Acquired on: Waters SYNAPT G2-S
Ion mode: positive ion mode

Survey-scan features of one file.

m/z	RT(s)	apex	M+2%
427.838	799	2.8e2	-
100.112	804	2.7e3	-
194.118	804	2.6e3	-
120.081	804	1.6e3	-
207.124	804	7.8e2	-
100.511	807	2.8e3	-
101.964	807	2.2e3	-
116.974	807	1.9e3	-
183.962	807	1.5e3	-
145.954	807	1.1e3	-
133.064	807	1.1e3	-
156.890	812	2.6e3	-
213.889	812	2.1e3	-
225.912	812	1.8e3	-
197.917	812	1.4e3	-
115.979	816	6.7e2	-
347.817	816	4.5e2	-
107.960	816	4.5e2	-
134.943	816	2.5e2	-
160.964	820	6.0e2	-
323.833	820	4.0e2	-
242.891	820	3.9e2	-
155.964	820	2.7e2	-
302.860	820	2.5e2	-
331.846	820	2.4e2	-
247.892	824	1.7e3	-
116.976	824	1.2e3	-
357.841	824	9.1e2	-
258.886	824	9.1e2	-
219.898	824	7.7e2	-
246.864	824	6.4e2	-
188.938	824	6.1e2	-
214.387	824	4.5e2	-
325.870	824	3.9e2	-
159.969	824	2.5e2	-
219.934	824	2.4e2	-
189.946	824	1.7e2	-
191.940	827	2.9e3	-
172.977	827	2.1e3	-
196.913	827	1.9e3	-
131.951	827	1.9e3	-
192.923	827	1.7e3	-
275.889	827	1.7e3	-
201.888	827	1.6e3	-
145.930	827	1.5e3	-
303.884	827	1.4e3	-
279.864	827	1.4e3	-
124.956	827	1.3e3	-
111.969	827	1.3e3	-
392.815	827	1.3e3	-
135.992	827	1.1e3	-
201.956	827	7.8e2	-
453.784	827	7.8e2	-
149.907	827	7.1e2	-
260.863	827	6.1e2	-
233.879	827	5.7e2	-
138.960	827	5.6e2	-
219.928	827	5.4e2	-
210.942	827	5.3e2	-
136.463	827	5.1e2	-
361.822	827	4.6e2	-
157.898	827	4.2e2	-
173.870	827	4.1e2	-
293.857	827	4.1e2	-
152.922	827	4.0e2	-
263.870	827	3.9e2	-
308.860	827	2.9e2	-
240.393	827	2.6e2	-
127.458	827	2.2e2	-
181.415	827	2.2e2	-
114.971	832	2.9e3	-
213.922	832	1.3e3	-
411.756	832	1.2e3	-
101.940	832	1.2e3	-
234.863	832	1.2e3	-
172.862	832	8.3e2	-
217.860	832	7.6e2	-
177.902	832	6.5e2	-
322.889	832	6.5e2	-
173.931	832	4.9e2	-
185.893	832	4.9e2	-
196.410	832	3.9e2	-
235.871	832	3.6e2	-
171.419	832	3.4e2	-
295.836	832	3.3e2	-
210.408	832	3.2e2	-
193.950	832	3.0e2	-
260.888	832	3.0e2	-
185.926	832	2.6e2	-
280.863	832	2.4e2	-
118.935	832	2.3e2	-
301.888	832	2.2e2	-
390.817	832	2.1e2	-
312.841	832	1.9e2	-
193.917	835	1.1e3	-
218.867	835	9.8e2	-
116.951	835	9.2e2	-
276.884	835	8.6e2	-
222.959	835	6.6e2	-
367.827	835	5.4e2	-
139.964	835	5.3e2	-
149.927	835	5.2e2	-
138.972	835	4.5e2	-
290.857	835	4.2e2	-
375.850	835	3.7e2	-
165.922	835	3.3e2	-
425.784	835	3.3e2	-
156.968	835	3.2e2	-
110.960	835	3.0e2	-
135.945	835	2.9e2	-
168.917	835	2.7e2	-
367.832	840	6.8e2	-
194.929	840	6.7e2	-
408.786	840	3.8e2	-
408.855	840	3.6e2	-
193.132	840	2.9e2	-
261.918	840	2.7e2	-
248.904	840	2.6e2	-
192.937	840	2.5e2	-
287.924	840	1.9e2	-
131.963	843	6.0e2	-
100.932	843	5.6e2	-
238.937	843	4.3e2	-
255.944	843	4.1e2	-
174.878	843	3.6e2	-
335.856	843	3.1e2	-
343.810	843	2.8e2	-
220.926	843	2.4e2	-
169.915	843	2.0e2	-
157.962	843	2.0e2	-
285.848	843	1.8e2	-
181.914	843	1.3e2	-
130.977	848	3.5e2	-
247.880	848	3.1e2	-
211.398	848	2.5e2	-
355.803	848	1.9e2	-
195.087	848	1.6e2	-
199.943	848	1.5e2	-
210.929	851	2.8e2	-
177.922	851	2.0e2	-
368.828	851	1.7e2	-
280.867	855	3.2e2	-
246.889	855	2.7e2	-
177.950	855	2.6e2	-
212.937	855	2.6e2	-
160.959	855	2.2e2	-
304.799	855	2.0e2	-
467.810	855	1.8e2	-
327.908	859	2.5e2	-
270.914	859	2.3e2	-
191.985	859	1.9e2	-
270.890	863	3.9e2	-
116.928	863	2.3e2	-
140.966	863	1.2e2	-
399.802	863	1.1e2	-
221.913	867	2.0e2	-
269.876	867	1.8e2	-
259.894	867	1.4e2	-
164.929	875	1.3e2	-
174.128	879	1.7e2	-
154.944	879	1.4e2	-
